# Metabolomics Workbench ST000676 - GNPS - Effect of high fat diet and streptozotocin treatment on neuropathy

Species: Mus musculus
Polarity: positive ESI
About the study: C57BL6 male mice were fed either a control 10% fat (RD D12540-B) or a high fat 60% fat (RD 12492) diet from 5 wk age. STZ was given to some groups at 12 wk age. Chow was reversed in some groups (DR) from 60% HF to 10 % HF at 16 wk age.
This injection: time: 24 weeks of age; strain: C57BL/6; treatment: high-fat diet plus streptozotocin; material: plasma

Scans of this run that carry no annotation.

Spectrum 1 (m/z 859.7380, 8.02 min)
# m/z,Intensity
184.071,140
801.682,999

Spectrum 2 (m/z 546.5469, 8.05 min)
# m/z,Intensity
89.060,46
133.084,20
151.095,282
291.239,11
333.296,47
347.301,23
347.316,22
403.225,12
428.372,67
488.407,18
488.422,26
529.375,87
546.546,999

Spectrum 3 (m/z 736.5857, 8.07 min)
# m/z,Intensity
315.198,47
333.206,91
351.216,205
369.352,999
370.359,42
701.572,65
719.559,539
736.581,720

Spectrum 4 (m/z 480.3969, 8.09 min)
# m/z,Intensity
88.112,773
89.116,270
90.117,41
167.995,94
174.127,32
223.064,37
462.253,198
463.384,152
480.396,999

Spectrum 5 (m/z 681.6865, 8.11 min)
# m/z,Intensity
495.262,43
496.272,80
552.342,130
608.395,203
664.458,999

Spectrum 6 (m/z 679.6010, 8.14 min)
# m/z,Intensity
59.062,999
60.066,51
262.247,62
369.352,159
369.395,46
370.347,86
379.301,46
383.327,46
602.608,58
603.601,153
619.179,344
620.595,114
661.629,76
662.522,114
677.372,62

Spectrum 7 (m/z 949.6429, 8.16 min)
# m/z,Intensity
219.175,696
255.138,261
669.607,591
670.577,395
670.598,254
671.540,282
671.603,508
764.427,241
820.495,374
837.711,315
838.670,630
876.560,999
889.504,260
889.607,701
889.644,951
932.621,599
932.693,332
932.741,266

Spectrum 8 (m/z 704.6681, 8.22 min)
# m/z,Intensity
59.062,76
147.119,18
155.107,54
184.069,58
243.208,28
299.205,20
300.203,20
317.211,90
318.214,32
335.222,165
336.226,141
369.355,299
370.356,333
563.586,51
686.566,54
686.586,31
687.540,52
704.670,999

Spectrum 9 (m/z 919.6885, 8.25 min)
# m/z,Intensity
654.617,39
778.610,137
837.687,736
919.688,999

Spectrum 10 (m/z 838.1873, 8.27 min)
# m/z,Intensity
654.612,711
655.620,306
778.608,999
779.609,787
838.189,245

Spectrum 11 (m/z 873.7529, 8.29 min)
# m/z,Intensity
184.072,144
786.599,330
813.543,51
815.699,999

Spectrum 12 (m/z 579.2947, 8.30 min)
# m/z,Intensity
301.141,999
579.293,210

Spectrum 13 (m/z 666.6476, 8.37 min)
# m/z,Intensity
59.063,32
264.268,27
282.291,21
311.292,9
366.373,14
369.350,39
448.383,15
448.421,8
497.265,12
551.497,19
617.595,18
630.598,81
631.534,110
648.581,48
648.624,178
649.418,18
649.556,46
666.644,999

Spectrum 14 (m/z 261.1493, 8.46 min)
# m/z,Intensity
54.985,101
98.975,999
99.975,136
123.083,101
140.006,54
158.995,172
160.003,288
261.150,147

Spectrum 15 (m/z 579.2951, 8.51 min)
# m/z,Intensity
301.141,999
579.292,170

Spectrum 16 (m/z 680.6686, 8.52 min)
# m/z,Intensity
59.062,131
369.352,17
495.270,41
551.330,58
604.603,46
607.391,74
622.614,15
662.647,16
663.454,329
680.667,999

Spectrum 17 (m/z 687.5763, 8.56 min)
# m/z,Intensity
301.216,49
319.229,245
369.353,906
391.284,52
392.290,79
669.562,40
687.576,999

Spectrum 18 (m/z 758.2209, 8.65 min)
# m/z,Intensity
147.065,11
184.073,87
207.032,8
221.084,24
267.001,5
281.051,109
295.101,8
326.966,8
341.020,52
355.071,37
415.036,37
429.090,64
503.110,101
758.224,999

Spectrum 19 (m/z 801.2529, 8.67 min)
# m/z,Intensity
59.063,67
101.109,24
184.071,144
219.174,369
392.284,32
531.176,19
602.510,20
659.656,20
660.633,81
741.167,27
741.362,31
741.541,61
742.587,32
743.472,22
743.543,22
784.523,63
784.548,25
801.250,999

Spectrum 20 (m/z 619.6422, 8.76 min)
# m/z,Intensity
250.253,110
251.258,105
252.270,103
253.278,51
264.269,999
265.271,792
268.262,51
282.280,118
283.285,113
589.619,102
601.610,380
617.663,53

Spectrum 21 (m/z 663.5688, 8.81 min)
# m/z,Intensity
262.246,30
263.249,24
295.230,26
369.353,266
383.142,93
439.205,127
477.442,39
495.268,497
549.467,51
551.327,554
563.493,26
607.396,578
645.545,37
645.572,124
645.629,102
645.658,26
646.551,35
663.574,999

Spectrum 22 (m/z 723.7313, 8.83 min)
# m/z,Intensity
355.189,70
369.353,762
370.356,999
688.577,163
706.590,98

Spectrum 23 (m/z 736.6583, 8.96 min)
# m/z,Intensity
88.112,167
178.998,147
194.994,54
273.256,41
337.246,67
369.351,153
383.369,999
431.288,228
449.291,64
611.270,59
683.553,61
683.584,115
701.580,996
719.506,180
719.535,246
719.586,254
719.622,44

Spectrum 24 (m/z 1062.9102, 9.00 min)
# m/z,Intensity
310.310,105
311.314,58
413.265,110
637.557,60
638.560,139
672.630,999
1045.848,483
1062.896,899

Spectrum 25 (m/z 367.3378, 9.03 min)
# m/z,Intensity
88.112,999
89.116,345
367.342,106

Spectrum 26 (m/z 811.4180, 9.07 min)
# m/z,Intensity
184.073,164
185.075,23
709.380,286
811.410,999

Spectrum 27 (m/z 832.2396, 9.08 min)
# m/z,Intensity
184.073,18
221.083,28
266.998,10
281.051,50
341.021,12
355.071,177
415.039,21
429.091,29
503.111,27
577.132,15
649.519,48
773.514,63
815.235,8
832.245,999

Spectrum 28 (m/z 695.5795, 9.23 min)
# m/z,Intensity
327.238,58
369.352,401
580.540,534
695.581,999

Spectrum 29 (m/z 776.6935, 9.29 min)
# m/z,Intensity
74.096,10
88.112,165
119.025,18
360.359,22
369.353,17
385.276,11
640.634,224
675.666,42
759.701,10
759.739,11
776.687,999

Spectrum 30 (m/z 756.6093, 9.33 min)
# m/z,Intensity
337.242,122
397.292,13
696.589,262
756.610,999

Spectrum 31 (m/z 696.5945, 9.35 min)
# m/z,Intensity
293.212,58
311.221,118
369.353,865
581.544,70
679.572,65
696.597,999

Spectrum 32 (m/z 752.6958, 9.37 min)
# m/z,Intensity
74.096,10
88.112,213
89.113,17
361.190,11
362.289,15
369.351,52
486.326,9
579.537,9
692.532,10
711.581,21
717.570,16
717.599,37
750.200,11
752.687,999

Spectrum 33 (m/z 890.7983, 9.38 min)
# m/z,Intensity
261.225,45
573.493,124
575.509,35
577.500,29
577.525,119
591.498,35
599.508,97
603.531,50
617.517,43
808.590,58
832.569,48
837.735,57
855.745,684
873.752,110
890.787,999

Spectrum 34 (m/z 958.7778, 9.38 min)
# m/z,Intensity
301.140,265
663.458,42
680.620,999
958.784,959

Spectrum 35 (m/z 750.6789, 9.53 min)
# m/z,Intensity
88.113,192
750.678,999

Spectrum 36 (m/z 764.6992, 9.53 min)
# m/z,Intensity
102.128,494
369.355,120
579.536,999
616.182,66
617.182,360
702.597,48

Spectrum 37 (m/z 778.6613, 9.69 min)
# m/z,Intensity
221.048,133
237.042,43
461.293,51
473.328,228
491.343,50
522.528,45
725.602,45
743.623,916
761.636,162
778.662,999

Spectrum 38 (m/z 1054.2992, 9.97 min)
# m/z,Intensity
184.073,39
185.073,7
207.036,5
221.084,22
281.051,36
295.106,12
341.014,17
355.072,102
369.127,11
415.036,12
429.089,54
489.054,5
503.108,46
577.125,21
770.653,5
1037.277,29
1054.304,999

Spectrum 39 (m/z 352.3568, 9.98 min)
# m/z,Intensity
74.097,828
352.357,999

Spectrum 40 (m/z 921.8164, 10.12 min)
# m/z,Intensity
293.227,69
311.238,131
312.241,85
575.504,819
576.507,999
599.504,77
600.509,129
602.525,88
621.487,73
622.494,152
623.505,187
624.508,360
647.505,197
648.509,421
649.521,63
650.525,165
904.751,557
918.832,77

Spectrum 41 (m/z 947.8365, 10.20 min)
# m/z,Intensity
203.179,67
269.227,75
287.237,79
339.291,172
340.293,101
601.520,280
602.525,580
623.505,79
624.510,154
625.521,597
626.525,999
628.539,98
647.505,149
648.509,291
649.518,68
650.523,151
930.768,559
944.758,74

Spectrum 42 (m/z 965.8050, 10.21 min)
# m/z,Intensity
59.061,39
429.370,212
430.382,87
445.368,68
488.434,135
503.426,32
504.432,17
965.811,999

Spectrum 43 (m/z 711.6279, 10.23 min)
# m/z,Intensity
165.088,49
189.091,20
191.104,20
203.107,42
205.120,25
217.120,16
219.136,19
231.145,16
245.155,13
427.356,331
445.368,228
487.367,15
681.621,15
709.347,14
711.628,999

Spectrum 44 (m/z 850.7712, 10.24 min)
# m/z,Intensity
295.064,31
547.348,46
549.490,33
550.484,35
551.494,55
552.500,60
553.497,40
575.514,32
576.502,88
577.504,84
578.510,68
579.522,32
604.527,28
785.618,22
799.628,120
815.667,215
833.677,61
850.770,999

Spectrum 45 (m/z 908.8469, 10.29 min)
# m/z,Intensity
264.268,116
586.593,171
604.599,204
890.833,999
903.741,43
908.837,735

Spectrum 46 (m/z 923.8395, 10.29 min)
# m/z,Intensity
311.236,85
339.289,92
575.502,196
576.506,306
577.518,714
578.521,999
601.519,254
602.522,435
603.535,225
604.537,408
623.504,260
624.507,505
625.518,90
626.522,181
649.519,184
650.522,421
906.763,634
920.833,83

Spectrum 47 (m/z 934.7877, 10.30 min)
# m/z,Intensity
264.269,40
589.515,189
612.611,83
613.515,43
630.617,188
635.499,17
637.516,25
647.498,34
649.518,14
899.762,20
916.848,343
917.757,36
928.737,24
934.796,999

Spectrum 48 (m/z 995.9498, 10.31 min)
# m/z,Intensity
88.112,524
89.115,73
445.371,178
446.365,161
446.390,45
518.491,54
601.514,58
604.601,144
717.571,89
845.532,55
877.711,104
890.805,74
890.836,63
908.756,98
927.745,999
978.813,74
978.865,48
992.689,82

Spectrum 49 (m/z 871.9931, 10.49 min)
# m/z,Intensity
261.233,110
264.265,83
273.258,140
369.355,999
371.353,65
573.492,447
574.501,393
575.501,176
575.526,203
576.521,326
598.490,124
599.504,83
600.516,416
601.532,125
784.585,538
813.625,97
854.759,149
855.731,99

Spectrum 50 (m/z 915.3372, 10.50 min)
# m/z,Intensity
609.868,94
610.873,576
611.880,608
612.886,449
613.892,214
614.895,33
915.335,999

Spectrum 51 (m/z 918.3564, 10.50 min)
# m/z,Intensity
611.902,47
612.886,307
613.892,876
614.900,307
918.353,999

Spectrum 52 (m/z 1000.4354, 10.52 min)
# m/z,Intensity
100.111,7
102.127,135
627.542,7
649.504,7
651.542,12
653.548,11
655.548,11
655.578,27
679.571,12
699.531,13
721.572,7
831.508,7
918.289,7
919.576,10
919.628,8
983.686,7
983.797,24
1000.435,999

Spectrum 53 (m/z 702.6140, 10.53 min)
# m/z,Intensity
297.259,42
369.350,44
381.352,999
383.368,348
702.618,644

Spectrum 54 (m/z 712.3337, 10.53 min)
# m/z,Intensity
369.350,999
427.358,172
428.368,316
495.450,247

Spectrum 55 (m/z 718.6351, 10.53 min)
# m/z,Intensity
369.352,141
370.354,477
371.359,901
372.363,662
373.367,152
701.613,41
718.634,999

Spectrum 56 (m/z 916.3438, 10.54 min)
# m/z,Intensity
610.874,35
611.881,366
612.888,329
613.894,127
916.344,999

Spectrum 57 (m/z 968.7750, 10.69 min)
# m/z,Intensity
149.022,70
205.085,115
279.159,469
296.186,27
369.351,400
575.514,23
601.523,71
603.536,106
605.555,77
629.557,48
690.624,308
883.767,25
902.832,41
908.780,192
910.780,36
910.820,21
951.799,28
968.763,999

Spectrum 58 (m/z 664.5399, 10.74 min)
# m/z,Intensity
161.135,61
369.352,999
496.263,80
552.342,49
629.558,112
647.509,46
647.551,61
664.532,146

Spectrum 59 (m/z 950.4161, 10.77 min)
# m/z,Intensity
301.139,15
612.891,16
613.894,147
614.893,15
644.952,23
645.950,317
646.953,24
933.786,13
950.418,999

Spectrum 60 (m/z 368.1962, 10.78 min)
# m/z,Intensity
88.112,999
89.115,462
90.119,95
